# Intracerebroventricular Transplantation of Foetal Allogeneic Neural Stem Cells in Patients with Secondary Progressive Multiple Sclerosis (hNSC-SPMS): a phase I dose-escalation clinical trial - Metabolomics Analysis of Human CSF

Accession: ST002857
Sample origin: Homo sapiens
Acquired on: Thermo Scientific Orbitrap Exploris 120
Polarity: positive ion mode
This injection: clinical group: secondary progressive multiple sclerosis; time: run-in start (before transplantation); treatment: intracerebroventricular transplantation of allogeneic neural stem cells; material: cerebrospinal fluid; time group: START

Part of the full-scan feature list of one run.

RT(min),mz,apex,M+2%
2.58,429.0889,2.2e6,22
2.58,224.0633,2.2e6,9
2.58,299.0618,2.0e6,12
2.58,501.0867,1.9e6,28
2.58,248.0589,1.4e6,8
2.58,281.0512,1.3e6,-
2.58,449.1131,1.0e6,-
2.58,470.0900,9.9e5,30
2.58,241.0743,9.6e5,-
2.59,327.2507,1.5e6,-
2.59,403.2326,1.0e6,-
2.60,637.1092,2.1e6,29
2.60,857.1861,5.7e6,59
2.61,702.2140,1.3e6,39
2.61,852.2307,1.1e6,65
2.61,144.9822,1.8e7,49
2.61,74.0965,2.1e6,-
2.62,635.1300,9.8e6,36
2.62,630.1746,2.0e6,36
2.64,659.2879,2.7e6,7
2.64,654.3325,9.7e5,9
2.65,633.1507,3.5e6,32
2.65,628.1952,1.7e6,28
2.66,595.1374,1.1e6,28
2.66,635.1299,1.4e7,37
2.66,630.1747,2.9e6,32
2.66,113.0711,1.7e6,-
2.66,124.0871,1.2e6,-
2.66,83.0605,1.2e6,-
2.66,85.0762,1.1e6,-
2.66,517.3714,9.4e5,5
2.67,473.3451,1.6e6,4
2.68,553.2565,2.1e6,6
2.68,429.3188,1.9e6,-
2.69,385.2926,1.2e6,2
2.69,315.0931,1.0e6,13
2.69,114.0735,9.5e5,4
2.70,575.1266,2.0e6,24
2.71,425.1096,1.4e6,17
2.71,371.1013,1.2e6,17
2.72,280.2635,7.2e6,2
2.72,385.2926,1.5e6,-
2.74,341.2663,1.8e6,1
2.74,427.3031,2.7e6,3
2.75,376.3187,4.1e6,3
2.75,336.3262,1.9e6,3
2.78,857.1862,2.2e6,65
2.78,850.2516,1.8e6,50
2.78,852.2306,1.1e6,68
2.79,545.0797,2.7e6,25
2.79,352.3211,1.3e6,3
2.79,362.9265,4.1e6,2
2.79,430.9139,3.4e6,2
2.79,425.2148,1.7e6,-
2.79,498.9014,1.5e6,3
2.79,531.3871,1.3e6,5
2.80,226.9515,2.1e7,1
2.80,463.1308,2.0e7,22
2.80,90.9768,1.0e7,-
2.80,158.9641,4.9e6,1
2.80,294.9390,2.3e6,2
2.80,445.1201,2.1e6,17
2.81,487.3607,2.2e6,5
2.82,443.3345,3.0e6,3
2.82,374.3030,5.4e6,3
2.83,338.3419,5.8e6,3
2.83,331.2844,4.5e6,2
2.83,313.2738,3.2e6,2
2.83,773.0739,1.5e6,51
2.84,855.2068,2.4e7,65
2.84,850.2516,9.0e6,58
2.84,355.2820,1.2e6,-
2.86,399.3081,2.6e6,-
2.86,87.0918,2.5e6,-
2.86,167.0553,1.6e6,-
2.86,559.1313,6.5e8,37
2.86,554.1764,1.2e8,29
2.86,371.1013,7.0e7,18
2.86,519.1391,5.0e7,24
2.86,563.1254,2.0e7,6
2.86,537.1498,1.4e7,22
2.86,223.0636,6.0e6,8
2.86,627.1194,4.7e6,32
2.86,582.2077,3.9e6,-
2.86,355.0699,3.6e6,-
2.86,558.1701,2.8e6,-
2.86,297.0825,2.5e6,-
2.86,581.1136,2.5e6,34
2.86,149.0449,2.3e6,-
2.86,190.0714,2.2e6,-
2.86,445.1202,2.1e6,-
2.86,503.1076,1.6e6,29
2.86,248.0589,1.3e6,-
2.86,544.1091,1.2e6,17
2.86,177.0398,1.1e6,-
2.87,575.1060,2.0e6,25
2.87,523.1326,1.1e6,-
2.87,224.0634,1.0e6,-
2.88,583.2075,1.5e6,-
2.88,584.2035,9.5e5,-
2.88,545.0794,1.5e6,40
2.88,815.2147,9.8e5,51
2.89,855.2068,2.4e7,64
2.89,850.2516,6.6e6,62
2.89,146.9803,3.3e6,-
2.89,374.3030,1.7e6,-
2.89,463.1308,1.1e6,-
2.91,353.2663,2.9e6,2
2.92,331.2844,6.8e6,2
2.92,313.2738,3.9e6,1
2.93,709.1487,1.2e7,47
2.93,554.1763,5.6e6,26
2.93,704.1934,3.4e6,41
2.94,74.0965,1.9e6,-
2.95,144.9822,1.2e7,50
2.95,485.1128,2.2e6,19
2.95,425.2148,1.5e6,-
2.95,376.3187,1.2e6,3
2.98,158.9641,1.2e6,-
2.99,709.1487,8.9e6,45
2.99,704.1935,2.0e6,42
3.00,256.2635,5.1e6,1
3.00,90.9768,2.5e6,-
3.02,413.3239,9.3e5,3
3.03,282.2791,4.3e7,2
3.04,635.1297,5.0e6,34
3.04,703.1174,3.0e6,38
3.04,630.1745,2.9e6,31
3.04,595.1373,1.1e6,29
3.06,649.1456,2.2e6,34
3.09,282.2792,4.9e6,1
3.11,499.1284,1.4e7,23
3.11,494.1731,6.4e6,21
3.11,445.1202,4.0e6,20
3.11,477.1465,1.4e6,20
3.11,376.3187,1.1e7,3
3.11,354.3368,3.5e6,2
3.11,336.3262,1.2e6,-
3.11,408.3085,1.1e6,3
3.12,455.3346,9.9e5,3
3.16,529.3715,1.1e6,5
3.16,485.3451,1.2e6,5
3.18,441.3188,1.0e6,3
3.21,619.0985,4.3e6,36
3.21,614.1432,1.2e6,35
3.24,359.3157,1.9e6,2
3.24,341.3051,9.6e5,2
3.25,695.0966,2.4e6,40
3.25,690.1412,1.5e6,41
3.26,642.2109,2.9e6,34
3.26,647.1663,4.3e6,38
3.27,669.2416,1.3e6,34
3.30,633.1503,6.0e8,45
3.30,628.1955,1.5e8,40
3.30,223.0637,2.4e7,10
3.30,593.1581,2.4e7,32
3.30,371.1013,2.4e7,18
3.30,445.1203,1.2e7,17
3.30,355.0699,5.4e6,16
3.30,611.1686,5.3e6,42
3.30,656.2266,4.3e6,38
3.30,224.0633,3.6e6,11
3.30,577.1268,1.9e6,27
3.30,619.0991,1.6e6,37
3.30,389.1119,1.4e6,-
3.30,241.0743,1.4e6,-
3.30,248.0589,1.4e6,-
3.30,297.0824,1.3e6,-
3.30,618.1272,1.2e6,-
3.30,617.1191,1.0e6,-
3.31,701.1381,4.5e6,33
3.31,655.1325,4.0e6,38
3.31,649.1246,1.8e6,35
3.33,519.1390,1.2e6,-
3.35,785.1465,4.1e6,48
3.37,359.3157,1.9e6,2
3.37,381.2976,1.2e6,2
3.39,783.1674,7.7e6,54
3.39,778.2121,2.1e6,51
3.45,675.4236,9.5e5,9
3.45,857.1861,4.1e6,62
3.46,852.2309,1.9e6,56
3.48,783.1675,3.5e6,52
3.55,785.1466,1.0e6,50
3.57,430.9139,1.7e6,-
3.57,362.9264,1.5e6,-
3.58,310.3105,4.1e6,2
3.58,90.9768,2.7e6,-
3.58,158.9641,1.3e6,-
3.59,721.1852,4.3e6,43
3.59,716.2298,2.3e6,41
3.60,723.1645,1.3e6,44
3.63,709.1489,1.7e6,42
3.65,930.2265,5.3e6,49
3.65,924.2706,2.6e6,71
3.65,85.0762,1.7e6,-
3.65,99.0555,1.2e6,-
3.65,83.0605,1.1e6,-
3.65,124.0870,1.1e6,-
3.65,113.0711,9.7e5,-
3.66,929.2259,6.4e6,-
3.68,785.1480,3.4e6,51
3.68,336.3262,1.8e6,-
3.70,519.1391,3.1e6,24
3.70,371.1013,3.0e6,14
3.70,445.1202,2.0e6,22
3.70,802.2479,1.4e6,30
3.70,223.0637,1.0e6,-
3.70,741.1960,8.0e6,-
3.70,744.1941,1.8e6,-
3.71,781.1878,1.6e8,60
3.71,573.1473,1.1e7,26
3.71,568.1920,3.8e6,26
3.71,803.1703,3.4e6,49
3.72,776.2330,5.3e7,57
3.72,743.1937,3.6e6,-
3.72,804.2652,1.6e6,52
3.73,709.1489,4.4e6,34
3.74,81.0448,3.8e6,-
3.74,113.0711,2.6e6,-
3.74,785.1491,2.1e6,49
3.74,83.0605,1.7e6,-
3.74,85.0762,2.0e6,-
3.74,124.0870,1.4e6,-
3.77,74.0964,2.4e6,-
3.77,425.2147,3.6e6,3
3.77,485.1128,1.8e6,22
3.77,608.8773,1.2e6,-
3.77,540.8896,1.0e6,3
3.78,226.9515,2.2e7,1
3.78,90.9768,1.3e7,-
3.78,430.9139,7.0e6,3
3.78,362.9265,6.4e6,-
3.78,158.9641,5.6e6,-
3.78,633.1506,4.8e6,34
3.78,498.9015,4.6e6,3
3.78,543.1004,4.2e6,22
3.78,559.1317,3.8e6,24
3.78,566.8889,3.6e6,3
3.78,294.9390,2.6e6,-
3.78,634.8765,2.6e6,4
3.78,702.8640,2.3e6,-
3.78,595.2225,2.3e6,20
3.78,770.8514,1.7e6,5
3.78,838.8387,1.6e6,-
3.78,906.8262,1.0e6,-
3.79,144.9822,6.4e7,50
3.79,247.1666,5.0e6,-
3.79,797.1622,4.9e6,55
3.79,121.9663,3.3e6,-
3.79,123.9645,1.9e6,-
3.79,103.9555,1.5e6,-
3.79,140.0683,1.4e6,-
3.79,538.1450,1.3e6,33
3.79,102.1279,1.1e6,-
3.79,223.9884,2.3e6,-
3.79,304.8944,1.9e6,-
3.79,118.0864,1.3e6,-
3.79,94.0453,6.6e6,-
3.79,82.5372,2.9e6,-
3.79,73.5318,1.2e6,-
3.79,151.0353,1.0e6,-
3.80,111.0203,7.1e7,-
3.80,112.0181,2.8e7,-
3.80,99.5124,1.4e7,-
3.80,109.5218,1.2e7,-
3.80,90.5070,8.9e6,-
3.80,98.0138,7.3e6,-
3.80,131.5336,6.9e6,-
3.80,89.0085,6.8e6,-
3.80,111.5220,6.4e6,-
3.80,139.9880,5.1e6,44
3.80,186.9810,4.5e6,16
3.80,181.9883,4.3e6,-
3.80,113.0169,4.1e6,-
3.80,207.0175,4.0e6,43
3.80,111.5192,3.5e6,-
3.80,91.5047,2.7e6,-
3.80,132.5313,2.6e6,-
3.80,80.0495,2.3e6,-
3.80,112.5197,2.2e6,-
3.80,140.9618,2.0e6,-
3.80,153.9933,1.7e6,-
3.80,165.9910,1.5e6,-
3.80,99.0111,1.2e6,-
3.80,100.0113,1.2e6,-
3.80,140.9958,1.1e6,-
3.80,286.8920,1.0e6,-
3.80,185.9834,9.8e5,-
3.80,115.9642,9.5e5,-
3.80,184.0015,9.5e5,-
3.80,102.0340,7.8e6,-
3.80,100.5101,5.4e6,-
3.80,90.5260,4.4e6,-
3.80,180.9898,3.3e6,-
3.80,68.9935,3.0e6,-
3.80,119.0138,2.5e6,-
3.80,81.5206,2.5e6,-
3.80,112.9669,1.5e6,-
3.80,156.9906,1.3e6,-
3.80,167.0128,1.3e6,-
3.80,95.5018,1.2e6,-
3.80,112.5182,1.2e6,-
3.81,182.9851,5.6e7,21
3.81,141.9586,2.4e7,4
3.81,159.9692,5.9e6,-
3.81,328.9155,3.9e6,24
3.81,122.5473,1.3e6,-
3.81,125.9864,1.2e6,-
3.81,628.1952,1.0e6,-
3.81,114.0172,9.5e6,-
3.81,93.5040,7.8e6,-
3.81,190.9793,5.8e6,60
3.81,102.5093,5.6e6,-
3.81,115.0157,4.5e6,-
3.81,163.9905,4.1e6,-
3.81,171.9847,4.0e6,-
3.81,116.0151,3.3e6,-
3.81,103.5078,3.3e6,-
3.81,149.9528,3.0e6,-
3.81,95.5019,2.4e6,-
3.81,173.9816,2.3e6,61
3.81,104.5072,2.3e6,-
3.81,155.9936,2.2e6,16
3.81,194.9750,2.0e6,-
3.81,138.9954,1.8e6,-
3.81,151.9497,1.7e6,79
3.81,336.9098,1.6e6,-
3.81,183.9856,1.4e6,-
3.81,139.9633,1.4e6,-
3.81,295.8831,1.3e6,-
3.81,305.8994,1.0e6,-
3.82,205.0171,6.7e6,-
3.82,130.5334,6.1e6,-
3.82,94.5024,3.8e6,-
3.82,68.9935,3.6e6,-
3.82,130.5217,1.9e6,-
3.82,110.0202,2.2e8,-
3.82,98.5122,1.1e8,-
3.82,89.5068,1.0e8,-
3.82,110.5218,1.9e7,-
3.82,109.0226,1.3e7,-
3.82,99.5124,7.6e6,-
3.82,97.5146,7.5e6,-
3.82,90.0085,5.6e6,-
3.82,287.8889,5.3e6,-
3.82,110.5206,4.4e6,-
3.82,77.9988,3.4e6,-
3.82,90.0071,1.8e6,-
3.82,195.9934,1.7e6,-
3.82,519.1391,1.3e6,-
3.82,90.0054,1.0e6,-
3.83,154.9902,4.7e7,-
3.83,88.5092,5.8e6,-
3.83,152.9949,2.5e6,-
3.83,112.5278,2.3e6,-
3.83,234.1319,9.8e5,-
3.83,118.5278,6.5e6,-
3.83,147.0309,9.6e5,-
3.83,149.9880,9.3e5,-
3.83,113.9638,2.9e7,-
3.83,99.5124,7.1e6,-
3.83,68.9935,3.9e6,-
3.83,131.9743,3.6e6,-
3.83,90.5072,2.6e6,-
3.83,167.9985,2.4e6,-
3.83,126.9721,1.5e6,-
3.84,99.0138,7.5e6,-
3.84,110.5189,3.1e6,-
3.84,99.0126,2.4e6,-
3.84,116.5243,1.8e6,-
3.85,90.5070,3.4e6,-
3.86,102.5093,1.8e6,-
3.89,99.5126,3.5e6,-
3.89,172.9563,1.4e6,-
